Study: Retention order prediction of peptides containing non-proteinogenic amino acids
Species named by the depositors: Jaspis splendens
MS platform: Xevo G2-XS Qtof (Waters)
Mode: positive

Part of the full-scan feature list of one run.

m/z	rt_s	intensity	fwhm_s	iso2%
184.002	51	6.0e2	1	-
297.036	51	3.1e2	1	-
163.113	51	4.5e2	2	-
319.015	51	2.6e2	1	-
106.085	51	5.2e2	1	-
160.093	52	4.8e2	1	-
258.105	52	2.4e2	1	-
160.096	52	4.8e2	3	-
118.088	52	3.1e2	1	-
139.014	52	2.5e2	1	-
379.174	53	2.9e2	0	-
182.089	53	2.3e2	1	-
396.170	53	4.0e2	2	-
246.061	53	2.8e2	1	-
147.119	53	5.1e2	1	-
167.053	54	2.4e2	1	-
139.015	54	3.0e2	1	-
220.065	54	6.1e2	0	-
132.072	54	3.5e2	1	-
210.087	54	4.7e2	2	-
199.099	55	4.7e2	1	-
143.059	55	4.2e2	1	-
162.108	55	3.5e2	1	-
217.065	55	2.7e2	1	-
365.103	55	5.2e2	1	-
222.091	55	3.0e2	1	-
281.125	55	2.8e2	1	-
162.108	55	2.8e2	0	-
162.114	56	3.2e2	1	-
232.027	56	3.0e2	2	-
143.079	56	2.6e2	2	-
112.998	56	3.8e2	1	-
158.118	56	3.4e2	1	-
113.069	56	2.6e2	1	-
126.021	56	2.4e2	2	-
190.106	57	6.1e2	1	-
203.134	57	2.7e2	0	-
131.928	57	2.7e2	1	-
202.107	57	2.4e2	1	-
155.092	57	3.0e2	1	-
203.138	57	2.5e2	1	-
148.101	57	3.4e2	0	-
148.096	58	2.6e2	2	-
221.083	58	5.8e2	2	-
288.149	58	2.9e2	1	-
297.035	58	2.4e2	1	-
259.006	59	2.5e2	1	-
236.147	59	3.1e2	1	-
162.087	59	5.1e2	1	-
138.050	60	3.1e2	1	-
113.005	60	2.6e2	1	-
180.100	60	4.0e2	0	-
141.959	60	2.7e2	1	-
155.083	60	2.7e2	1	-
198.081	61	4.2e2	1	-
141.955	61	3.4e2	1	-
110.006	61	2.6e2	1	-
180.102	61	2.5e2	1	-
275.049	61	2.6e2	1	-
174.076	62	5.3e2	1	-
138.057	63	5.8e2	2	-
141.955	65	4.1e2	3	-
149.962	65	2.7e2	2	-
141.959	65	4.2e2	3	-
198.093	65	3.2e2	1	-
172.976	65	4.0e2	2	-
126.972	65	3.4e2	3	-
222.085	65	3.4e2	1	-
131.951	65	5.6e2	3	-
96.959	65	3.6e2	1	-
142.963	66	2.4e2	1	-
221.084	66	5.4e2	2	-
174.072	66	2.8e2	1	-
138.054	66	2.7e2	1	-
97.969	66	2.7e2	2	-
221.079	67	5.9e2	1	-
130.968	67	2.8e2	0	-
142.965	67	2.4e2	0	-
117.942	67	4.4e2	1	-
126.973	68	2.4e2	2	-
221.088	68	5.3e2	1	-
97.973	68	3.2e2	1	-
128.952	68	3.9e2	2	-
96.960	68	2.5e2	1	-
141.066	68	4.9e2	1	-
174.079	68	2.7e2	1	-
158.960	69	3.5e2	3	-
172.972	69	2.5e2	1	-
96.963	69	4.3e2	1	-
198.087	69	3.1e2	4	-
128.950	69	2.9e2	3	-
221.082	69	5.8e2	1	-
186.952	70	2.9e2	2	-
141.064	70	2.4e2	1	-
221.077	70	2.8e2	1	-
113.962	70	2.4e2	1	-
145.932	71	5.4e2	1	-
96.960	72	4.1e2	3	-
97.970	72	2.8e2	1	-
138.060	72	3.1e2	1	-
186.958	72	4.0e2	1	-
172.973	72	2.8e2	1	-
163.941	72	2.4e2	1	-
117.930	72	2.4e2	1	-
135.943	73	2.4e2	2	-
131.950	73	3.7e2	2	-
96.958	73	2.3e2	1	-
186.954	73	3.1e2	1	-
145.939	74	4.6e2	1	-
174.078	74	3.6e2	1	-
96.966	74	2.5e2	1	-
135.945	74	2.5e2	1	-
117.937	74	3.6e2	1	-
186.960	74	5.3e2	1	-
128.952	74	3.7e2	2	-
97.969	75	3.6e2	1	-
138.057	75	2.3e2	2	-
138.053	75	2.7e2	1	-
143.953	75	2.3e2	1	-
135.944	75	2.8e2	1	-
186.954	75	3.9e2	1	-
96.964	75	3.5e2	0	-
174.076	76	3.9e2	1	-
158.957	76	3.8e2	1	-
135.950	76	2.8e2	1	-
371.101	77	2.6e2	1	-
97.972	77	4.2e2	2	-
163.939	77	3.4e2	1	-
186.954	77	5.1e2	4	-
135.946	77	3.6e2	1	-
131.949	77	2.5e2	1	-
135.942	78	2.9e2	2	-
97.968	79	2.9e2	3	-
118.943	79	2.6e2	2	-
116.107	79	2.3e2	1	-
221.089	79	5.1e2	1	-
176.137	79	2.8e2	1	-
163.944	79	2.7e2	1	-
131.948	79	2.5e2	1	-
176.130	79	3.4e2	2	-
128.949	80	2.6e2	1	-
128.953	80	3.2e2	0	-
124.037	80	3.1e2	2	-
96.963	80	3.9e2	1	-
186.961	80	3.4e2	1	-
203.139	80	2.4e2	1	-
124.040	81	4.2e2	2	-
116.107	81	2.5e2	1	-
143.957	81	2.8e2	2	-
163.942	81	2.6e2	1	-
186.954	81	5.7e2	2	-
128.953	82	2.3e2	1	-
195.912	82	2.6e2	1	-
123.057	82	2.7e2	0	-
163.939	83	3.8e2	1	-
163.944	83	2.8e2	0	-
135.946	84	2.5e2	0	-
203.138	84	2.3e2	3	-
143.959	84	2.6e2	0	-
128.949	84	2.3e2	4	-
118.939	85	2.9e2	1	-
148.096	85	2.3e2	0	-
97.971	85	3.8e2	2	-
97.967	86	3.5e2	1	-
135.949	86	3.2e2	1	-
113.964	86	2.4e2	1	-
148.093	87	5.2e2	1	-
163.942	87	3.0e2	2	-
148.097	87	5.9e2	1	-
128.950	87	3.4e2	1	-
99.971	87	2.3e2	1	-
96.961	88	5.0e2	2	-
141.966	88	4.1e2	1	-
97.975	88	3.0e2	1	-
117.938	88	5.6e2	2	-
97.971	89	3.0e2	1	-
135.946	89	3.9e2	2	-
128.952	89	2.7e2	3	-
182.962	89	2.9e2	1	-
145.936	89	2.9e2	1	-
158.971	90	2.7e2	1	-
117.935	90	5.4e2	1	-
89.940	90	2.3e2	1	-
130.964	91	3.6e2	1	-
128.952	91	3.4e2	1	-
96.958	92	4.0e2	1	-
102.090	92	2.5e2	0	-
128.950	93	5.0e2	0	-
97.966	93	3.5e2	1	-
130.968	93	2.5e2	2	-
221.085	94	5.6e2	5	-
96.968	94	2.4e2	1	-
128.951	94	3.6e2	2	-
96.961	94	4.8e2	5	-
135.941	94	3.1e2	3	-
135.945	96	3.5e2	3	-
143.960	96	2.3e2	1	-
118.941	96	2.8e2	3	-
180.099	96	2.5e2	0	-
221.083	97	5.3e2	1	-
163.941	97	3.2e2	4	-
97.967	98	2.6e2	1	-
128.949	98	4.3e2	2	-
113.962	99	2.4e2	1	-
96.962	99	3.7e2	1	-
145.940	99	3.3e2	1	-
97.970	100	3.2e2	0	-
158.970	100	3.6e2	1	-
135.945	100	3.5e2	1	-
163.939	100	3.0e2	2	-
135.949	100	2.8e2	1	-
221.081	101	5.3e2	1	-
221.083	103	4.2e2	1	-
221.088	103	5.4e2	1	-
113.961	103	2.3e2	1	-
130.964	103	2.9e2	1	-
96.967	103	2.4e2	1	-
128.951	103	3.8e2	3	-
135.943	103	2.6e2	1	-
97.967	104	3.8e2	1	-
116.105	104	2.6e2	2	-
113.970	104	2.5e2	1	-
135.947	104	2.9e2	3	-
117.940	105	4.6e2	1	-
221.080	105	4.1e2	1	-
130.968	105	3.2e2	1	-
182.965	105	2.3e2	1	-
141.969	105	2.9e2	0	-
96.956	105	2.8e2	1	-
221.087	106	4.1e2	1	-
181.101	106	2.3e2	1	-
96.960	106	5.4e2	4	-
97.968	106	2.7e2	2	-
221.080	106	3.9e2	1	-
130.969	107	2.7e2	1	-
113.963	107	2.4e2	2	-
117.935	107	4.6e2	4	-
221.084	107	5.2e2	1	-
86.095	108	5.0e2	2	-
221.087	108	4.6e2	1	-
97.971	108	2.8e2	1	-
130.965	108	3.2e2	2	-
176.091	109	2.5e2	1	-
269.105	110	5.7e2	2	-
117.938	110	5.0e2	1	-
97.968	110	2.3e2	2	-
176.092	110	2.6e2	1	-
117.933	111	5.0e2	2	-
128.950	111	4.6e2	4	-
96.961	111	5.1e2	2	-
128.946	111	3.3e2	1	-
130.966	112	3.3e2	1	-
96.957	112	4.3e2	1	-
221.084	113	4.6e2	2	-
96.964	113	4.8e2	2	-
163.938	113	2.7e2	1	-
130.973	113	2.7e2	1	-
133.104	113	3.1e2	3	-
117.938	113	4.7e2	1	-
96.960	113	5.4e2	2	-
145.928	113	5.8e2	1	-
130.963	114	3.0e2	1	-
135.946	114	2.4e2	2	-
97.966	114	3.0e2	1	-
128.956	114	3.0e2	1	-
116.113	114	2.4e2	0	-
113.963	114	3.0e2	2	-
86.098	115	3.2e2	1	-
130.966	115	3.7e2	3	-
117.934	115	4.0e2	7	-
145.927	116	5.8e2	1	-
96.967	117	4.1e2	2	-
113.965	117	3.7e2	1	-
202.074	117	4.8e2	0	-
203.141	117	2.7e2	1	-
128.950	117	4.3e2	2	-
261.149	117	2.6e2	1	-
261.144	117	3.5e2	2	-
97.970	117	3.2e2	1	-
261.141	118	2.7e2	1	-
222.084	118	2.4e2	1	-
128.947	118	2.8e2	1	-
311.099	118	6.0e2	1	-
96.958	118	4.0e2	1	-
145.928	118	5.7e2	2	-
113.963	118	2.8e2	1	-
221.082	119	4.7e2	0	-
135.945	119	2.3e2	3	-
130.967	120	3.2e2	2	-
221.086	120	3.5e2	1	-
145.933	120	5.5e2	1	-
311.093	120	3.7e2	1	-
116.105	120	2.9e2	0	-
311.096	121	4.3e2	1	-
89.510	121	3.6e2	1	-
145.928	121	5.2e2	4	-
117.936	121	3.6e2	2	-
96.966	121	4.1e2	1	-
145.940	122	3.6e2	0	-
117.930	122	3.2e2	1	-
128.952	122	5.1e2	1	-
113.966	122	3.3e2	1	-
128.951	123	3.4e2	1	-
102.093	123	3.3e2	0	-
102.089	124	2.8e2	0	-
96.960	124	6.0e2	4	-
221.082	124	4.6e2	1	-
89.503	124	2.4e2	1	-
116.107	124	3.5e2	1	-
117.934	124	4.1e2	1	-
130.969	125	2.9e2	1	-
128.950	125	4.4e2	1	-
310.112	125	3.7e2	2	-
145.927	127	4.8e2	3	-
99.514	127	2.6e2	2	-
117.937	127	2.9e2	2	-
96.965	127	4.0e2	1	-
102.090	128	2.5e2	1	-
117.934	128	4.2e2	1	-
201.069	128	2.6e2	1	-
97.966	128	2.8e2	1	-
128.954	128	3.9e2	1	-
158.004	129	2.3e2	1	-
116.111	130	3.0e2	1	-
128.949	130	3.6e2	2	-
102.091	130	2.7e2	1	-
141.967	131	2.9e2	0	-
97.969	131	2.9e2	1	-
114.966	131	2.6e2	1	-
113.962	131	3.4e2	3	-
145.925	131	3.4e2	1	-
117.934	131	2.8e2	1	-
130.964	131	4.0e2	1	-
128.956	131	2.9e2	1	-
130.964	133	2.3e2	1	-
113.966	133	3.1e2	1	-
221.083	133	4.8e2	1	-
130.966	134	4.0e2	3	-
97.970	134	3.2e2	1	-
135.945	135	2.4e2	1	-
128.946	135	3.7e2	1	-
97.967	135	2.4e2	1	-
130.962	136	2.5e2	1	-
130.974	136	2.4e2	2	-
117.933	136	3.2e2	1	-
131.045	136	2.3e2	1	-
131.050	137	3.3e2	1	-
128.952	137	4.3e2	1	-
102.092	137	2.9e2	0	-
96.963	137	4.4e2	1	-
116.110	137	2.5e2	1	-
121.084	137	2.6e2	1	-
113.968	137	3.1e2	2	-
221.081	138	3.5e2	1	-
236.941	138	2.5e2	1	-
167.093	138	3.1e2	1	-
120.089	138	4.8e2	1	-
128.949	139	4.6e2	1	-
130.971	139	3.5e2	1	-
96.969	139	2.5e2	1	-
113.964	139	3.3e2	3	-
89.508	139	2.4e2	1	-
117.934	140	3.1e2	1	-
145.929	140	5.0e2	1	-
161.057	141	2.6e2	1	-
145.932	141	5.6e2	1	-
130.965	141	3.8e2	1	-
294.102	141	5.9e2	1	-
130.969	141	4.1e2	0	-
128.957	142	2.4e2	1	-
161.063	142	6.0e2	2	-
145.928	142	5.5e2	3	-
130.969	142	4.6e2	0	-
182.958	143	2.3e2	1	-
221.084	143	3.7e2	2	-
158.002	143	2.8e2	2	-
130.968	143	4.0e2	1	-
117.937	143	2.9e2	1	-
294.112	144	6.1e2	1	-
128.956	144	3.6e2	0	-
193.086	144	3.1e2	1	-
221.089	144	2.8e2	0	-
217.107	144	4.7e2	1	-
294.103	144	2.7e2	1	-
116.106	144	2.5e2	1	-
217.101	144	2.5e2	2	-
294.109	145	2.3e2	1	-
130.968	145	2.4e2	2	-
117.934	145	3.0e2	1	-
96.968	146	3.3e2	1	-
221.082	146	3.3e2	1	-
130.969	146	4.8e2	0	-
113.963	147	4.0e2	3	-
160.063	147	4.9e2	1	-
128.954	147	4.7e2	1	-
130.973	147	2.4e2	1	-
141.963	147	3.9e2	1	-
96.965	147	6.0e2	2	-
161.046	147	2.9e2	2	-
96.955	148	2.6e2	1	-
